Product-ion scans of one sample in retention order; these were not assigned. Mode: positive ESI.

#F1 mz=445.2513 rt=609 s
80.948  81
107.967  288
121.101  140
149.040  90
177.109  104
219.025  72
251.796  198
275.089  81
307.286  86
341.193  243
342.166  153
354.226  104
378.396  180
399.241  482
400.238  81
405.320  77
417.240  77
443.148  81
443.259  77
443.294  338
443.331  1000

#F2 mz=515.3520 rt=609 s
90.975  45
108.085  61
133.088  47
222.970  36
228.233  25
267.176  32
287.047  25
300.033  37
315.089  29
348.951  31
355.251  32
411.269  31
425.332  28
441.192  40
449.104  21
468.964  23
473.308  24
475.009  33
512.530  39
513.352  73
513.411  36
515.356  1000

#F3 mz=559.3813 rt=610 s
87.044  22
124.087  59
145.085  20
158.966  30
164.903  23
181.123  26
203.127  38
226.930  44
227.206  25
232.133  45
254.283  28
337.229  27
343.171  29
353.232  19
394.809  32
427.258  28
457.288  20
469.312  29
492.219  44
499.013  20
500.055  27
503.340  20
515.014  32
515.321  112
540.298  29
549.822  39
556.365  70
556.399  60
556.446  30
557.392  69
557.445  38
559.383  1000

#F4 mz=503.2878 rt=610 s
133.084  36
165.086  23
167.919  36
197.134  27
221.120  26
225.035  27
225.800  26
243.042  22
282.130  44
335.116  25
340.160  22
357.182  26
369.813  33
370.235  36
399.227  30
457.277  96
500.421  30
501.344  71
501.387  65
503.285  1000

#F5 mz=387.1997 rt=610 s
81.071  43
137.024  38
186.893  47
187.007  35
217.011  48
218.921  33
278.227  59
341.195  135
385.161  42
385.258  260
387.201  1000

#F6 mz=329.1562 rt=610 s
90.973  75
114.069  41
121.100  25
137.057  26
158.915  46
158.964  68
161.026  51
163.147  39
190.964  41
208.168  30
225.112  49
265.890  38
270.315  28
283.172  54
312.280  59
327.010  26
327.217  30
327.268  39
329.158  1000

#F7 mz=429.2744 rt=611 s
90.973  147
106.950  86
107.965  58
119.087  92
141.067  103
173.100  99
190.065  75
191.102  82
199.082  86
243.176  82
322.968  72
384.343  92
413.045  75
427.209  58
427.301  1000

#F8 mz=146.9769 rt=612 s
122.960  28
123.963  1000
133.960  409
134.953  35
146.977  188

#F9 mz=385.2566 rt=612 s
171.139  118
205.037  172
216.921  112
236.175  142
246.120  142
280.337  195
283.152  337
299.043  124
323.962  112
329.154  213
335.898  201
338.342  308
339.224  136
339.354  101
340.329  136
341.190  604
347.041  142
383.205  249
383.274  1000
383.452  142
385.257  958

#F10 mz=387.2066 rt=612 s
83.090  61
93.068  38
115.077  33
273.036  33
275.008  43
282.810  42
293.218  31
321.149  39
324.319  28
341.189  82
343.204  26
351.159  32
385.257  431
387.202  1000

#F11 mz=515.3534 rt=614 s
90.975  29
190.900  22
226.953  32
284.125  21
300.960  28
353.156  24
377.225  33
381.299  36
387.236  23
396.985  38
410.217  42
411.271  19
444.097  21
445.237  34
457.321  32
469.316  91
470.216  22
470.326  42
472.310  23
472.955  44
473.241  41
479.328  24
511.926  29
512.415  36
512.460  22
512.501  24
513.266  23
513.341  33
513.380  22
513.493  21
515.353  1000

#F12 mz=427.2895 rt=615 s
82.943  397
90.976  1000
141.160  310
208.906  517
256.914  328
258.001  276
302.263  655
305.140  328
317.211  535
319.305  293
326.988  362
342.987  707
354.371  414
361.161  586
366.953  397
416.790  655
425.195  276
425.276  517
425.300  500

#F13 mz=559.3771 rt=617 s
84.039  50
87.039  35
117.089  39
123.091  39
140.975  33
158.965  54
163.002  49
171.017  33
200.949  47
224.039  54
227.045  35
239.206  39
323.233  41
363.098  74
365.194  39
378.125  31
401.218  87
425.050  31
457.278  68
494.910  37
501.186  58
504.258  41
515.266  45
515.328  159
516.320  124
516.959  45
532.327  37
539.043  52
540.418  33
550.692  35
556.233  50
556.350  39
557.327  50
557.396  89
557.450  50
559.382  1000

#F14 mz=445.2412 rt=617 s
107.969  73
140.045  48
169.062  43
193.121  66
218.915  55
275.030  39
283.148  46
303.232  50
308.993  64
321.239  48
329.155  50
370.233  50
396.354  89
399.233  185
400.235  78
443.297  368
443.334  156
445.241  1000

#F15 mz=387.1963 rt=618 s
80.946  28
205.123  49
218.928  24
220.981  34
233.077  34
262.963  38
279.141  38
283.155  35
304.976  47
321.031  47
325.108  25
331.079  38
331.877  47
339.917  52
341.186  159
343.191  43
371.106  25
371.224  55
378.308  37
385.258  218
387.201  1000

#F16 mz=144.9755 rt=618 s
103.943  15
116.969  16
117.974  14
118.967  12
119.976  11
121.964  1000
122.967  16
123.962  16
131.940  13
131.961  341
133.959  14

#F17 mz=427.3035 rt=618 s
90.971  54
195.099  66
197.992  36
243.943  40
312.846  44
340.954  52
355.322  40
405.980  36
425.176  40
425.213  36
425.460  38
427.306  1000

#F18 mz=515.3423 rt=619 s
101.053  628
117.090  604
197.077  721
205.005  418
223.955  814
242.284  628
276.961  372
331.199  465
348.759  837
349.195  512
393.219  581
400.771  860
435.363  465
445.206  767
449.240  651
461.246  418
469.293  465
469.344  372
470.329  418
471.310  604
471.780  395
474.847  372
482.802  372
512.496  418
513.341  1000
513.387  930
513.508  372

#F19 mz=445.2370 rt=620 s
167.072  48
191.141  23
271.107  21
273.117  22
276.946  36
288.947  35
307.184  19
385.162  20
390.193  30
390.236  42
399.235  96
400.244  69
405.166  34
442.312  27
443.296  118
443.331  158
445.243  1000

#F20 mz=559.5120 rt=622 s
81.031  56
145.093  71
158.179  62
178.974  62
189.015  33
203.132  95
226.944  64
227.022  64
235.154  35
253.882  41
254.971  60
275.045  89
309.223  37
315.168  33
317.119  60
327.974  75
331.173  37
334.148  33
348.915  46
357.143  44
357.193  33
388.148  41
393.175  41
457.065  33
457.279  48
469.310  33
513.388  62
515.320  228
516.311  71
519.015  64
556.418  62
557.049  41
557.369  41
559.519  1000

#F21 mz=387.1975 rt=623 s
184.887  25
210.119  28
247.192  53
249.098  27
250.970  41
308.339  58
341.159  33
371.222  27
385.256  338
387.200  1000

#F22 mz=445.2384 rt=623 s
83.082  34
195.871  43
208.952  27
317.207  29
341.186  44
357.192  50
371.233  35
399.166  40
399.230  84
443.031  44
443.093  34
443.252  78
443.296  159
443.330  214
445.238  1000

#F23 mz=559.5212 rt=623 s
80.945  43
85.094  25
87.044  54
157.104  32
177.171  30
184.978  18
198.018  32
222.976  17
235.161  29
256.039  41
280.869  22
288.163  31
330.837  16
350.951  29
388.126  27
390.956  23
395.166  16
422.955  21
426.979  16
457.274  52
458.292  33
490.979  21
515.322  80
516.314  25
534.356  24
556.367  29
557.368  77
559.518  1000

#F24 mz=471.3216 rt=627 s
87.043  57
132.991  44
133.087  44
149.132  68
252.870  36
270.258  66
300.960  66
349.168  38
350.963  53
397.261  72
409.182  49
409.209  53
424.326  38
428.994  34
437.250  53
468.254  51
469.197  34
469.241  42
471.327  1000

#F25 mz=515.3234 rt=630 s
82.942  340
158.964  420
190.959  620
208.148  1000
304.974  400
322.119  460
333.089  780
344.114  400
403.786  360
436.983  660
455.036  420
472.075  360
512.401  320
513.335  360

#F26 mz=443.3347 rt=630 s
109.102  241
271.128  183
276.944  139
295.193  204
305.112  146
317.149  153
317.988  139
372.976  197
374.990  197
386.984  117
390.214  255
399.236  628
400.226  168
401.173  299
426.327  117
440.329  212
440.970  124
441.229  117
443.334  1000

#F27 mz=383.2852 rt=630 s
87.041  821
106.055  949
169.044  1000
230.987  795
245.825  974
268.289  538
314.080  538
317.219  538
321.206  615
322.201  436
324.326  641
337.222  538
338.337  564
381.144  436

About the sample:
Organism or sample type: Homo sapiens
Acquired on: maXis impact HD
Extract: 90% ethanol-water
Method: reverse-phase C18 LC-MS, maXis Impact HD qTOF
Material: stool (fecal swab)
Data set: American Gut Phase 1 - Metabolomics
